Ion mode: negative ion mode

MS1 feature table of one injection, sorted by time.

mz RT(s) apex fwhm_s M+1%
172.868 508 8.1e0 6 -
155.856 508 6.1e0 6 -
144.923 509 2.0e1 7 -
162.840 509 8.1e0 4 -
122.898 510 8.1e0 4 -
511.259 510 6.0e0 3 -
117.930 511 2.4e1 4 -
118.992 511 1.1e1 5 -
469.762 511 6.1e0 4 -
174.877 512 1.4e1 7 -
173.872 512 1.4e1 5 -
206.978 512 1.4e1 4 -
134.985 512 1.3e1 4 -
125.873 512 2.6e1 13 -
161.860 512 7.1e0 5 -
205.849 512 5.1e0 4 -
169.889 513 4.1e0 5 -
102.949 515 3.3e1 13 -
206.974 515 1.8e1 3 -
183.016 515 1.3e1 4 -
128.928 516 4.6e0 8 -
127.869 517 1.9e1 4 -
144.918 517 1.3e1 5 -
118.928 517 1.0e1 9 -
122.889 517 4.1e0 4 -
114.930 518 1.3e1 4 -
206.969 518 1.9e1 5 -
117.928 520 2.3e1 8 -
136.890 520 7.1e0 4 -
173.875 520 1.3e1 5 -
190.920 520 7.1e0 6 -
162.844 521 1.2e1 8 -
263.860 521 6.1e0 4 -
218.872 522 1.2e1 2 -
190.890 522 7.1e0 5 -
122.895 522 9.1e0 5 -
129.873 522 3.0e0 3 -
174.879 523 1.1e1 6 -
144.924 523 2.0e1 6 -
137.009 524 3.6e1 83 -
162.838 524 1.0e1 8 -
161.860 524 1.3e1 4 -
576.122 524 5.1e0 5 -
162.893 524 4.3e0 6 -
145.930 525 1.6e1 3 -
101.943 525 1.1e1 4 -
172.829 525 5.1e0 3 -
125.928 526 1.7e1 12 -
146.936 526 1.9e1 5 -
101.937 526 1.1e1 8 -
112.983 527 8.1e0 5 -
113.926 528 4.1e0 5 -
100.931 528 2.5e1 8 -
199.851 529 6.2e0 5 -
200.858 529 4.1e0 4 -
469.781 529 5.1e0 3 -
117.928 530 2.7e1 12 -
141.929 530 5.1e0 5 -
178.980 530 1.7e1 6 -
173.872 531 1.5e1 5 -
183.011 531 1.2e1 3 -
134.987 531 9.1e0 7 -
159.872 532 8.8e0 4 -
144.874 532 4.1e0 6 -
125.876 533 2.9e1 11 -
157.866 533 5.7e0 9 -
145.929 533 1.4e1 5 -
170.836 533 5.1e0 7 -
145.933 534 1.7e1 13 -
103.921 534 2.1e1 12 -
162.839 534 9.1e0 11 -
172.868 534 9.1e0 8 -
165.900 535 6.1e0 5 -
114.928 536 1.3e1 5 -
129.938 536 4.1e0 6 -
127.872 537 1.6e1 5 -
178.976 537 8.1e0 5 -
270.864 537 7.1e0 4 -
136.897 537 9.1e0 4 -
118.995 537 7.7e0 4 -
528.092 538 8.1e0 4 -
135.913 538 3.0e0 4 -
647.332 538 3.1e1 7 -
693.343 539 1.6e1 5 -
502.079 539 1.0e1 4 -
532.094 539 1.2e1 9 -
183.013 539 9.1e0 5 -
119.918 539 5.1e0 5 -
206.975 540 2.0e1 3 -
173.869 540 1.5e1 6 -
159.862 540 1.0e1 5 -
129.938 540 4.1e0 6 -
162.933 540 6.1e0 4 -
173.874 541 2.0e1 6 -
218.868 541 1.3e1 4 -
114.933 541 1.0e1 6 -
178.979 541 7.1e0 8 -
102.951 542 2.5e1 9 -
146.935 542 2.1e1 9 -
272.790 542 1.1e1 7 -
135.898 542 8.1e0 4 -
270.859 542 6.1e0 4 -
127.872 542 2.0e1 16 -
199.857 542 1.1e1 5 -
112.985 543 5.1e0 5 -
145.932 543 1.5e1 6 -
118.930 543 1.2e1 5 -
134.897 544 2.5e1 19 -
127.868 544 1.3e1 4 -
117.934 544 1.6e1 5 -
942.313 544 5.1e0 6 -
237.116 545 5.1e0 5 -
122.891 546 6.1e0 7 -
647.328 547 1.5e1 3 -
101.934 547 1.0e1 5 -
119.920 547 4.0e0 3 -
236.111 547 1.6e1 5 -
206.978 547 1.5e1 5 -
217.865 547 1.1e1 4 -
143.865 547 6.1e0 3 -
144.925 548 1.7e1 10 -
145.928 548 1.7e1 7 -
199.853 548 9.1e0 8 -
100.933 549 3.2e1 24 -
125.929 549 1.5e1 6 -
135.903 549 1.0e1 3 -
159.866 549 9.3e0 6 -
469.791 549 6.1e0 6 -
162.837 549 1.1e1 4 -
173.877 550 1.7e1 3 -
200.855 550 7.5e0 6 -
300.867 550 6.1e0 5 -
210.950 550 4.1e0 4 -
531.083 551 1.8e1 3 -
222.162 552 3.0e0 4 -
162.988 552 1.0e1 3 -
101.931 553 1.2e1 5 -
122.897 554 8.7e0 4 -
208.831 554 5.1e0 4 -
178.978 554 1.0e1 2 -
262.854 554 8.6e0 7 -
130.887 554 5.1e0 6 -
137.900 554 5.1e0 2 -
151.876 555 5.1e0 3 -
125.873 555 3.0e1 23 -
118.902 556 4.1e0 3 -
137.008 556 3.8e1 37 -
176.857 556 7.1e0 4 -
125.931 557 1.4e1 4 -
129.868 557 4.1e0 5 -
293.179 557 1.1e1 6 -
199.850 557 8.6e0 4 -
161.862 557 8.5e0 3 -
112.983 557 6.1e0 5 -
145.932 558 1.4e1 5 -
103.924 559 1.4e1 3 -
450.756 559 3.0e0 3 -
531.101 560 1.5e1 5 -
520.068 560 8.1e0 4 -
162.986 560 1.0e1 5 -
135.907 560 9.1e0 7 -
141.868 560 6.0e0 7 -
126.936 560 5.1e0 5 -
206.974 561 1.9e1 5 -
134.983 561 1.3e1 5 -
117.929 561 3.5e1 15 -
112.989 561 8.1e0 6 -
118.992 561 7.7e0 4 -
178.979 562 1.3e1 2 -
648.000 562 3.0e0 4 -
127.869 562 1.5e1 8 -
125.877 563 2.8e1 7 -
144.923 563 2.1e1 4 -
114.934 563 1.1e1 4 -
173.875 563 1.9e1 5 -
162.836 564 1.0e1 3 -
125.931 565 1.9e1 2 -
174.867 565 7.1e0 3 -
218.985 565 4.1e0 4 -
143.866 565 6.1e0 4 -
187.851 566 1.5e1 7 -
178.975 566 7.9e0 3 -
344.861 566 5.1e0 8 -
217.863 566 1.4e1 4 -
368.975 567 3.6e1 7 -
114.937 567 1.9e1 4 -
647.315 567 1.2e1 5 -
117.932 567 2.4e1 5 -
127.872 567 2.2e1 14 -
160.843 567 1.3e1 10 -
135.900 567 1.2e1 5 -
293.182 567 6.6e0 5 -
207.835 567 6.1e0 5 -
146.936 568 1.8e1 5 -
218.869 568 1.3e1 6 -
172.870 568 1.0e1 2 -
122.900 568 9.1e0 4 -
183.014 568 1.5e1 4 -
162.985 568 1.3e1 5 -
151.927 568 4.1e0 6 -
174.875 569 1.4e1 3 -
103.920 569 1.6e1 13 -
134.987 569 8.9e0 4 -
123.903 571 8.1e0 3 -
173.871 571 1.5e1 10 -
215.867 571 9.1e0 4 -
262.855 572 1.1e1 6 -
183.016 573 1.1e1 8 -
122.894 573 9.2e0 4 -
128.927 573 6.1e0 8 -
173.879 573 1.5e1 6 -
272.790 573 1.2e1 4 -
134.893 574 2.3e1 12 -
187.980 574 7.1e0 9 -
146.932 574 1.4e1 3 -
162.842 576 1.2e1 8 -
141.861 576 8.2e0 6 -
143.870 576 8.1e0 8 -
186.884 576 6.6e0 4 -
129.870 576 5.1e0 4 -
102.948 576 2.9e1 21 -
103.923 576 1.4e1 5 -
207.841 576 1.1e1 5 -
117.928 577 3.0e1 14 -
146.940 577 1.7e1 4 -
145.930 577 1.5e1 9 -
160.840 577 1.2e1 8 -
171.880 577 6.1e0 5 -
127.874 577 1.7e1 5 -
178.981 577 1.0e1 5 -
173.874 578 1.5e1 6 -
135.897 578 1.1e1 4 -
197.809 579 9.3e0 3 -
144.922 580 2.0e1 8 -
101.938 580 1.2e1 7 -
405.271 580 1.1e1 4 -
146.936 580 1.7e1 5 -
160.845 581 1.4e1 10 -
134.989 581 1.0e1 4 -
114.932 581 1.4e1 6 -
170.833 581 7.1e0 8 -
168.982 582 7.1e0 3 -
127.870 582 2.4e1 17 -
183.012 582 1.3e1 5 -
145.927 582 1.3e1 7 -
135.898 582 1.0e1 3 -
162.989 583 1.3e1 6 -
174.871 583 1.5e1 7 -
190.932 584 6.1e0 5 -
368.977 585 2.9e1 13 -
112.982 585 8.1e0 6 -
153.877 586 5.7e0 4 -
216.856 586 8.1e0 4 -
117.926 587 3.1e1 5 -
206.972 587 1.9e1 7 -
118.924 588 1.0e1 6 -
339.196 588 9.1e0 4 -
145.934 588 1.3e1 3 -
134.986 588 1.1e1 10 -
187.851 588 1.0e1 7 -
101.934 588 8.3e0 3 -
180.869 588 7.1e0 5 -
100.932 589 3.5e1 16 -
102.948 589 3.3e1 6 -
125.930 589 2.1e1 9 -
134.892 589 1.9e1 4 -
173.873 589 1.5e1 5 -
160.848 589 1.3e1 7 -
103.921 589 1.2e1 4 -
114.933 589 1.1e1 6 -
584.190 590 2.4e1 4 -
459.224 590 1.9e1 2 -
217.865 590 7.1e0 4 -
146.936 591 1.9e1 5 -
630.195 591 1.2e1 3 -
135.903 591 1.0e1 6 -
118.998 591 7.5e0 2 -
141.870 591 1.4e1 3 -
541.218 591 5.1e0 4 -
190.925 592 1.3e1 6 -
486.288 592 2.8e1 4 -
206.973 592 1.7e1 4 -
195.807 592 8.6e0 5 -
339.210 593 8.1e0 4 -
122.901 593 5.1e0 3 -
183.015 593 1.3e1 9 -
114.936 594 1.8e1 12 -
174.874 594 1.5e1 8 -
159.868 594 9.1e0 5 -
137.009 594 3.7e1 41 -
125.874 594 3.6e1 14 -
584.201 594 2.0e1 7 -
172.867 594 1.5e1 3 -
145.927 595 1.3e1 4 -
629.644 595 3.0e0 3 -
178.978 596 1.2e1 8 -
177.857 596 5.1e0 6 -
102.946 596 2.6e1 4 -
205.837 596 7.1e0 5 -
206.824 596 5.1e0 5 -
585.180 597 1.1e1 3 -
162.837 597 1.0e1 6 -
172.831 597 7.1e0 3 -
521.250 597 7.1e0 5 -
157.868 597 5.1e0 4 -
176.853 597 7.1e0 5 -
119.001 597 6.7e0 4 -
134.892 598 2.3e1 5 -
134.984 598 1.4e1 8 -
153.872 598 7.1e0 7 -
190.942 598 7.1e0 3 -
160.843 599 1.7e1 9 -
125.874 600 2.6e1 4 -
270.862 600 7.1e0 5 -
621.278 600 3.0e0 6 -
125.926 600 1.8e1 5 -
135.892 601 6.1e0 3 -
532.277 601 1.6e1 6 -
146.937 601 1.3e1 5 -
101.936 601 1.1e1 8 -
113.929 601 5.1e0 4 -
287.781 602 6.8e0 5 -
249.184 603 3.3e1 4 -
173.872 603 1.5e1 4 -
584.206 603 1.1e1 5 -
103.924 603 1.1e1 9 -
262.858 603 1.3e1 5 -
217.864 603 1.3e1 4 -
459.207 603 1.0e1 6 -
172.833 603 1.0e1 2 -
159.869 604 1.1e1 3 -
141.870 604 6.2e0 3 -
100.933 604 3.1e1 11 -
777.288 604 5.1e0 4 -
531.284 605 4.2e1 10 -
486.280 605 1.8e1 4 -
190.919 605 5.6e0 6 -
126.932 605 4.7e0 4 -
134.989 605 1.3e1 3 -
118.992 605 1.2e1 6 -
128.934 605 6.7e0 2 -
143.866 605 6.1e0 4 -
180.854 605 5.1e0 4 -
144.925 606 1.8e1 8 -
136.890 607 1.2e1 5 -
195.811 607 8.2e0 5 -
134.893 607 2.3e1 9 -
114.932 607 1.2e1 7 -
170.833 607 9.1e0 6 -
273.786 607 3.0e0 4 -
532.288 608 1.5e1 3 -
173.870 608 1.4e1 3 -
112.985 608 1.1e1 8 -
521.249 608 7.1e0 5 -
485.272 608 4.2e1 5 -
206.971 608 1.8e1 11 -
174.871 608 1.7e1 4 -
183.013 608 1.3e1 7 -
207.842 608 9.0e0 6 -
162.841 609 1.9e1 5 -
125.874 609 3.5e1 15 -
162.983 609 1.3e1 16 -
711.333 610 1.3e1 2 -
729.275 610 5.1e0 4 -
184.857 611 4.1e0 5 -
153.872 612 1.0e1 5 -
155.876 612 7.1e0 12 -
125.930 612 2.0e1 7 -
217.859 613 1.0e1 6 -
215.870 613 8.4e0 3 -
123.907 613 7.1e0 4 -
180.836 613 4.1e0 4 -
103.920 613 1.4e1 16 -
135.903 613 1.2e1 12 -
208.829 613 5.1e0 5 -
190.837 613 3.7e0 4 -
177.836 613 3.3e0 4 -
127.870 614 1.9e1 9 -
205.844 614 1.4e1 4 -
223.128 615 3.0e0 5 -
100.933 615 3.4e1 6 -
216.858 615 1.0e1 6 -
160.846 616 1.6e1 4 -
169.891 616 6.1e0 4 -
206.976 616 1.8e1 7 -
190.925 616 9.1e0 5 -
337.207 616 6.1e0 6 -
157.867 617 9.1e0 3 -
118.992 617 8.7e0 5 -
102.947 617 3.1e1 3 -
676.365 617 2.6e1 3 -
101.932 618 1.2e1 6 -
112.989 618 9.1e0 4 -
129.876 618 6.1e0 6 -
180.878 618 5.1e0 4 -
722.372 618 2.3e1 5 -
146.939 618 1.9e1 4 -
209.837 618 8.1e0 3 -
104.924 618 6.1e0 4 -
125.876 619 3.4e1 7 -
